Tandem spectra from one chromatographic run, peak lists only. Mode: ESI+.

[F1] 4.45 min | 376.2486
126.0122:2 191.0905:2 208.1178:8 209.1006:20 210.0833:2 218.1033:8 219.0934:3 275.1540:11 276.1599:3 292.1847:27 292.9636:2 293.1692:13 302.1698:34 303.1753:7 343.2097:2 358.2352:4 359.2384:2 376.2495:100

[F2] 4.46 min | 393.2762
148.9853:4 149.0213:5 209.1008:7 275.1576:4 292.1849:12 293.1684:8 302.1701:11 376.2492:100 377.2518:30 378.2454:4

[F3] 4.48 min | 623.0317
289.9252:4 331.9384:8 351.9469:5 393.9609:13 413.9698:10 415.9628:10 455.9822:12 457.9792:4 475.9853:13 477.9825:29 540.0032:84 541.0069:9 558.0156:26 623.0326:100

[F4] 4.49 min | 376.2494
125.0291:2 191.0825:2 208.1158:7 209.1011:16 210.1083:2 218.1030:7 219.0810:1 219.1009:2 256.9400:2 274.1681:1 275.1577:12 292.1846:31 293.1682:12 294.1710:2 302.1691:32 303.1738:8 358.2341:4 376.2487:100

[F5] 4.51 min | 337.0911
70.0062:22 98.9250:12 101.9014:97 102.0063:9 110.0248:67 119.9171:22 120.0344:8 129.0612:10 137.9313:17 179.9312:88 194.9672:11 196.9664:8 197.9458:100 198.9624:9 199.9454:11 215.9585:91 244.1461:16 337.0905:29

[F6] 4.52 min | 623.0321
331.9405:7 351.9464:5 353.9429:4 393.9583:12 413.9688:10 415.9626:11 455.9816:15 457.9756:5 475.9873:14 477.9841:30 540.0033:75 541.0056:8 558.0134:31 559.0158:3 623.0325:100

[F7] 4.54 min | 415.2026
91.0028:4 107.0381:11 117.0251:2 119.0416:100 120.0450:8 135.0404:23

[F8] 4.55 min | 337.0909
70.0063:8 84.0279:15 98.9258:16 101.9019:33 110.0240:46 119.9162:17 129.0590:10 137.9326:12 147.0739:7 176.9586:14 179.9306:44 194.9714:15 196.9679:9 197.9448:94 215.9583:100 244.1425:12 257.9566:20 337.0908:16

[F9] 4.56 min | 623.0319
269.9153:4 289.9236:4 329.9441:4 331.9398:11 351.9471:7 353.9420:5 393.9599:16 413.9655:9 415.9608:9 455.9792:12 457.9762:5 475.9892:16 477.9826:29 540.0032:90 541.0065:10 558.0118:27 559.0179:4 623.0320:100

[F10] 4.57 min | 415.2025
91.0012:5 107.0379:16 110.0250:7 119.0419:100 120.0443:8 127.0461:3 133.0242:3 135.0395:29 152.9084:5 179.9455:3 197.9436:4 215.9625:5 256.9456:4 292.9700:7 355.2276:3

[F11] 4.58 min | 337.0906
70.0089:10 81.0145:8 98.9244:10 101.9008:37 110.0254:35 111.0288:8 116.9421:10 119.9158:22 120.0371:14 137.9322:8 179.9318:50 194.9702:12 195.9723:7 197.9451:100 215.9577:58 244.1447:11 266.1420:8 337.0881:14

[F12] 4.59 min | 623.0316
125.9491:4 290.9090:4 291.9213:4 331.9391:7 351.9478:4 353.9428:5 393.9585:14 413.9691:13 415.9675:13 455.9820:11 457.9743:4 475.9867:14 477.9813:23 540.0040:77 541.0085:9 558.0145:28 559.0137:5 623.0316:100

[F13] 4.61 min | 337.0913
98.9262:9 101.9021:29 110.0247:33 119.9174:16 129.0609:13 130.0429:8 137.9342:19 147.0749:12 155.9462:12 179.9319:62 194.9697:14 197.9449:100 199.9437:8 215.9577:81 217.1096:8 244.1426:15 266.1407:11 337.0886:15

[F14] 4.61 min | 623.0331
289.9259:8 331.9382:8 351.9468:4 353.9407:5 373.9541:4 393.9593:14 413.9687:8 415.9605:10 455.9807:16 457.9825:3 475.9899:18 477.9841:31 478.9835:5 540.0038:69 541.0048:9 558.0142:29 623.0325:100

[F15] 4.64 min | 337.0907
98.9266:21 101.9013:48 110.0249:38 119.9167:15 129.0601:14 134.9590:9 137.9287:12 147.0756:16 177.0920:8 179.9321:44 180.9495:12 194.9704:20 197.9445:100 198.9530:8 199.9408:13 215.9580:87 244.1405:9 337.0910:34

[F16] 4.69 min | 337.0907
84.0275:11 98.9258:18 101.9023:40 103.0273:9 110.0249:20 116.9405:8 119.9152:21 120.0362:7 137.9316:10 176.9560:8 178.9571:9 179.9321:36 194.9696:12 196.9681:13 197.9443:66 215.9602:62 292.9668:6 337.0901:100

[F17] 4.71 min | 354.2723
86.9904:25 89.0077:8 101.0461:17 103.0275:100 105.0315:4 107.0273:7 163.0987:11

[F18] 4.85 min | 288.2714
66.9959:7 70.0068:6 81.0153:8 83.0314:10 85.0480:5 95.0352:25 113.0125:5 226.2247:11 238.2276:6 240.2457:85 241.2492:35 252.2472:30 253.2471:10 270.2585:100 271.2628:27

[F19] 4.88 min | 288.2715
59.9836:3 66.9958:3 81.0147:8 95.0366:18 97.0521:3 109.0561:6 110.0268:3 121.0572:3 134.9396:4 170.9224:3 212.2134:3 226.2295:8 240.2450:100 241.2486:11 252.2447:18 253.2533:4 270.2594:60 271.2613:8

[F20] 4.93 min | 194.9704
83.0091:4 110.0222:12 122.9976:7 130.9229:4 132.9155:6 138.0260:100 145.9704:4 150.9419:8 152.9125:3 185.9216:5

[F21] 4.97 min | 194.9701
83.0066:6 110.0248:16 122.9986:5 132.9167:4 138.0261:100 139.0338:5 140.0326:4 148.9339:4 150.9315:7 166.9520:3 170.9226:4

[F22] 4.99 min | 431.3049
75.9851:7 106.0034:49 112.0451:6 115.9896:26 139.1090:7 145.0227:100 146.0254:11 163.0351:18 177.1301:6 181.1215:6 233.2027:19 234.2017:8 251.2161:28 280.2421:25 298.2578:12 326.2515:17 395.2780:7 396.2931:6

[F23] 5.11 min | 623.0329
248.9586:4 289.9245:5 331.9391:10 351.9454:6 353.9404:5 393.9604:14 413.9666:8 415.9636:15 455.9810:13 457.9733:5 475.9906:13 477.9835:31 478.9902:3 540.0027:73 541.0073:8 558.0123:25 623.0326:100

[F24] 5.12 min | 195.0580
83.0055:4 90.8968:5 98.0097:4 98.9259:4 108.9958:6 110.0248:21 122.9983:6 132.9175:4 138.0255:100 148.9356:4 150.9348:9 195.0575:20

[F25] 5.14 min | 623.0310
331.9367:8 351.9467:5 393.9597:15 413.9672:13 415.9634:12 455.9796:9 457.9707:4 475.9883:15 477.9845:30 540.0026:77 541.0063:9 558.0142:24 623.0311:100

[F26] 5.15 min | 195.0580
98.9256:7 108.9950:8 110.0257:19 122.9974:7 132.9158:7 134.9572:4 138.0268:100 139.0333:13 150.9307:4 195.0575:23

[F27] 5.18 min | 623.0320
248.9574:4 269.9132:5 287.9302:4 289.9277:4 331.9404:9 351.9457:5 353.9453:4 393.9598:18 413.9683:10 415.9641:11 455.9786:18 457.9743:4 475.9882:20 477.9839:30 540.0046:77 541.0046:8 558.0158:29 623.0303:100

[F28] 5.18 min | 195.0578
83.0090:10 98.9275:5 110.0244:17 122.9990:22 132.9188:6 138.0006:5 138.0260:100 139.0340:10 150.9331:7 185.9188:6 195.0592:25

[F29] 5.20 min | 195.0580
68.9859:5 83.0067:10 98.9282:5 108.9924:8 110.0253:24 122.9981:18 132.9190:9 138.0264:100 139.0301:10 150.9316:7 195.0578:33

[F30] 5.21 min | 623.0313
289.9241:6 291.9197:5 331.9405:9 351.9468:9 393.9610:15 413.9697:13 415.9598:11 455.9811:18 457.9783:4 475.9872:17 477.9818:29 478.9902:6 540.0029:87 541.0053:12 558.0139:39 559.0165:6 623.0323:100

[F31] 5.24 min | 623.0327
289.9261:5 291.9176:4 331.9376:8 351.9481:6 353.9469:4 393.9599:14 413.9690:7 415.9635:12 455.9808:13 475.9895:17 477.9856:29 478.9850:4 540.0020:73 541.0023:9 558.0153:31 623.0313:100

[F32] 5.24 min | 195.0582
70.8996:4 83.0086:5 110.0252:19 116.9444:4 123.0012:9 132.9190:4 138.0265:100 150.9293:6 195.0587:16

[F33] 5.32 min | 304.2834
91.0029:93 92.0062:8 212.2106:100 213.2135:10 304.2838:67

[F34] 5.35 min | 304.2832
91.0028:93 92.0061:6 212.2098:100 213.2133:13 304.2829:67

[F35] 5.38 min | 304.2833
91.0028:100 92.0068:7 212.2103:84 213.2138:11 304.2831:59

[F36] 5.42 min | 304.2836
91.0026:100 92.0064:6 212.2103:81 213.2139:13 214.2153:2 304.2834:62

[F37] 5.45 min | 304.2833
91.0029:100 92.0075:4 212.2103:79 213.2151:10 284.2782:3 304.2833:68

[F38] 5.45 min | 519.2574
104.9435:1 128.9095:2 186.9622:1 517.3691:49 519.2562:100

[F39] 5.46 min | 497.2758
104.9493:8 128.9112:8 352.9623:5 441.2104:42 442.2155:7 497.2784:100

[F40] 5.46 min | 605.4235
176.0354:1 337.0873:1 343.2083:1 519.2587:14 520.2588:9 521.2654:2 605.4234:100

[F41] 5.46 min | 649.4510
337.0901:23 338.0916:6 395.2209:3 609.2651:6 649.4510:100

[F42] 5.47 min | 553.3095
133.0443:2 251.0218:15 252.0305:3 307.0934:46 308.0934:10 363.1598:100 364.1626:15 419.2284:22 420.2301:6 421.2335:3 473.3365:2 475.2917:6 551.3522:3

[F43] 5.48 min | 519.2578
517.3683:99 519.2574:100

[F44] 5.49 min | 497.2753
70.0055:3 128.9091:4 209.0511:3 248.9553:4 385.1429:7 441.2090:20 442.2191:9 495.2543:4 497.2729:100

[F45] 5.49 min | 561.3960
104.9450:6 176.0321:2 203.0729:3 228.9584:3 317.1871:2 519.2577:14 520.2606:4 559.5097:4 561.3976:100

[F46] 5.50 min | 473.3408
107.9181:1 186.9653:1 228.9564:1 251.0251:21 252.0265:2 305.1417:1 307.0941:24 308.0961:4 363.1602:22 364.1667:2 381.1754:1 419.2297:4 473.3398:100

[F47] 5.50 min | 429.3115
104.9441:4 105.9475:1 135.0752:1 165.0163:1 186.9619:1 262.9626:2 317.1842:1 324.3118:10 325.3153:3 429.3109:100

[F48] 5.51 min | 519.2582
128.9107:1 132.9438:1 186.9654:1 195.0569:1 307.0901:1 363.1730:1 364.1704:1 517.3662:24 519.2568:100

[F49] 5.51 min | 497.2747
129.0602:3 176.0338:2 195.0640:3 364.1640:3 365.1662:4 385.1431:4 441.2120:23 442.2120:8 495.2562:3 497.2748:100

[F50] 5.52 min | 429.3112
104.9446:3 186.9628:5 324.3112:24 325.3162:4 429.3109:100

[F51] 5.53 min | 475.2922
123.0034:3 147.0774:3 251.0247:67 252.0266:9 253.0134:3 305.1396:3 307.0930:96 308.0961:22 309.1008:5 363.1623:100 364.1634:26 365.1680:4 419.2277:11 420.2275:4 473.2825:4 473.3401:81

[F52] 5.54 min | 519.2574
104.9440:1 128.9104:1 146.9660:1 186.9647:1 189.9364:1 307.0967:1 363.1648:1 517.3682:15 519.2573:100

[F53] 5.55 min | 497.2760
98.9924:2 166.9736:2 186.9606:2 191.0492:2 217.0941:2 364.1637:3 441.2119:27 442.2084:6 497.2749:100

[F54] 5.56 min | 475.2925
147.0772:2 251.0244:92 252.0285:16 307.0932:100 308.0963:19 309.0996:3 363.1607:87 364.1639:21 419.2231:11 420.2336:2 473.3386:68

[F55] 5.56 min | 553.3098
251.0255:19 307.0913:52 308.0956:7 363.1600:100 364.1635:24 365.1665:5 419.2252:28 420.2301:5 475.2911:6

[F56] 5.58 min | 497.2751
186.9633:1 297.1133:1 308.1046:1 309.1033:1 364.1577:1 365.1667:1 385.1413:2 386.1397:1 441.2094:28 442.2131:7 443.2101:1 497.2751:100

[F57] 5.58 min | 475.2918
174.9819:3 251.0241:92 252.0266:9 307.0930:100 308.0972:17 309.0991:3 325.1008:3 363.1601:89 364.1631:25 365.1684:4 419.2248:8 420.2298:2 473.3403:41

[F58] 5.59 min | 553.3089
251.0240:15 252.0252:2 307.0931:55 308.0961:11 363.1601:100 364.1643:22 365.1708:3 419.2269:29 420.2274:9 475.2929:7

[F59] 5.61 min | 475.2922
147.0781:3 174.9831:2 251.0251:88 252.0279:12 269.0364:3 307.0931:100 308.0964:15 309.1006:3 363.1608:80 364.1644:20 365.1670:2 419.2255:7 473.3379:5

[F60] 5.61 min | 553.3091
251.0255:21 307.0930:54 308.0971:8 363.1603:100 364.1629:23 365.1651:3 419.2267:27 420.2265:6 475.2946:6 476.2984:2

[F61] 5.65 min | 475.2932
104.9447:4 107.9233:4 228.9580:3 251.0239:97 252.0249:15 307.0932:80 308.0957:20 309.0939:6 325.1057:3 363.1601:100 364.1649:16 419.2328:7 473.2637:3 473.3423:10

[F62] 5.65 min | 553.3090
78.9669:3 228.9563:3 251.0248:11 252.0280:2 307.0930:43 308.0969:11 363.1606:100 364.1624:25 365.1707:4 419.2267:22 420.2307:7 475.2906:5 476.2990:2 550.6248:6

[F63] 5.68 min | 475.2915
64.9174:7 128.9121:9 228.9606:12 251.0233:70 252.0271:16 269.0385:5 307.0919:100 308.0996:15 309.0965:4 331.2097:6 363.1606:94 364.1621:15 365.1608:6 419.2290:10 473.3224:5

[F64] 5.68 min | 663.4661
186.9670:2 244.1106:1 331.2053:2 332.2092:2 337.0860:1 519.2574:5 520.2635:3 661.2769:1 661.3848:1 663.4669:100

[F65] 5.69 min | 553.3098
104.9435:3 128.9108:5 174.9996:3 222.9449:5 228.9546:5 251.0254:27 304.9515:5 307.0933:51 308.1011:13 331.2072:11 363.1599:100 364.1647:33 419.2294:30 420.2321:7 421.2373:3 475.2945:3 550.6256:6 551.3392:6

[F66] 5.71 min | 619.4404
125.9468:3 228.9598:3 289.9207:4 331.2058:6 331.9404:5 351.9427:6 352.9269:3 373.9516:4 393.9591:12 413.9662:11 415.9644:7 455.9826:12 475.9886:15 477.9866:22 540.0034:62 541.0042:5 558.0154:23 619.4390:100

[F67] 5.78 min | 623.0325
331.9404:8 351.9492:8 353.9413:8 373.9569:4 393.9606:18 413.9681:12 415.9630:12 416.9462:5 455.9797:15 475.9867:19 477.9818:27 540.0033:77 541.0084:7 558.0157:26 619.4385:16 620.4430:24 621.4412:9 623.0323:100

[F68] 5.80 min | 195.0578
110.0242:24 122.9990:12 138.0262:100 139.0312:5 195.0571:23

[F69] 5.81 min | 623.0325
228.9616:6 289.9245:4 331.9378:7 351.9493:9 393.9627:15 413.9689:10 415.9622:15 455.9841:17 475.9873:15 477.9850:29 478.9767:4 540.0022:81 541.0067:8 558.0159:33 619.4464:4 620.4456:9 623.0333:100

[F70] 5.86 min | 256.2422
88.0240:5 102.0420:16 104.9457:9 116.0645:4 175.0039:6 197.9477:5 256.2443:100

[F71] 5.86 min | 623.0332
125.9497:4 228.9556:7 331.9381:4 353.9440:4 391.9649:5 393.9597:15 413.9693:5 415.9639:12 416.9540:4 455.9779:9 457.9836:4 475.9860:19 477.9827:26 540.0032:79 541.0074:12 558.0181:30 559.0184:4 623.0330:100

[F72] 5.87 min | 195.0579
110.0249:12 122.9988:13 132.9197:5 138.0258:100 195.0590:19

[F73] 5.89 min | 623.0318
228.9562:6 331.9402:9 351.9470:6 353.9435:5 393.9616:21 413.9669:11 415.9672:12 455.9826:16 475.9895:16 477.9832:36 540.0031:91 541.0140:8 558.0121:29 623.0319:100

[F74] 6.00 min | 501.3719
104.9449:10 107.9188:4 128.9140:3 172.9466:2 184.8577:7 186.9629:8 244.9276:2 337.0927:2 498.2746:4 501.3727:100

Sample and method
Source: Bacteroides thetaiotaomicron
Instrument: impact HD
Time: 48 h
Treatment: no supplement (control)
Setting: anaerobic
Medium: diluted BHI
Extract: 50% methanol-water
Strain: VPI-5482
Title: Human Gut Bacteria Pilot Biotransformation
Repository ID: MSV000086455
